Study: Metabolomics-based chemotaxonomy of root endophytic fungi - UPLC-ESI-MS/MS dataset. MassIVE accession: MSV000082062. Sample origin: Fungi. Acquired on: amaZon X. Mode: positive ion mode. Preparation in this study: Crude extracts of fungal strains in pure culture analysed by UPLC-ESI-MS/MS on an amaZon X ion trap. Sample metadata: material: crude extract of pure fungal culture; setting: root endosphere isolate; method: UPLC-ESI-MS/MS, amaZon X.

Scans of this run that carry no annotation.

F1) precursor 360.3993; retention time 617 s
170.061:5 175.144:20 176.149:5 177.137:6 186.061:4 187.085:5 332.174:32 333.178:6 342.148:100 343.170:22

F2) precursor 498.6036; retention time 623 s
236.101:11 480.340:100 481.338:32 482.305:7

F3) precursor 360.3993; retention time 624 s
156.076:4 170.045:5 175.140:19 177.145:4 186.047:6 286.097:5 332.201:32 333.172:8 342.178:100 343.277:19

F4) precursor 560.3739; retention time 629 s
281.133:6 365.335:8 391.269:40 392.273:16 409.237:86 410.224:22 471.044:8 541.400:9 542.290:100 543.270:32

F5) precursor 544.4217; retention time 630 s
241.104:20 269.113:31 365.285:36 375.260:28 393.312:90 394.317:22 411.325:80 412.251:40 526.320:100 527.317:44

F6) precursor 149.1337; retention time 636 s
104.990:45 105.244:100

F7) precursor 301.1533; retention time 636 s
218.928:21 238.858:18 239.213:18 245.002:100 247.183:36 263.183:18 265.150:36 281.130:25 283.079:51 298.120:24

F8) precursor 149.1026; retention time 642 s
105.053:54 129.642:16 131.928:100

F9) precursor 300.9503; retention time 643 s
135.135:28 159.188:22 177.116:17 242.985:28 245.073:69 263.277:16 273.218:23 281.144:48 282.229:100 283.163:66

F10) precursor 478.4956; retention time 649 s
191.965:100 218.009:42 247.012:23 248.016:30 270.018:26 312.051:26 336.048:27 354.064:66 356.095:34 460.206:63

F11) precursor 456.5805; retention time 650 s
231.186:18 232.200:4 292.088:4 294.119:6 438.222:100 439.211:29

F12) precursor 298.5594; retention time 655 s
123.147:40 142.052:12 237.115:42 268.271:8 270.261:100 271.272:52 279.022:59 280.241:99
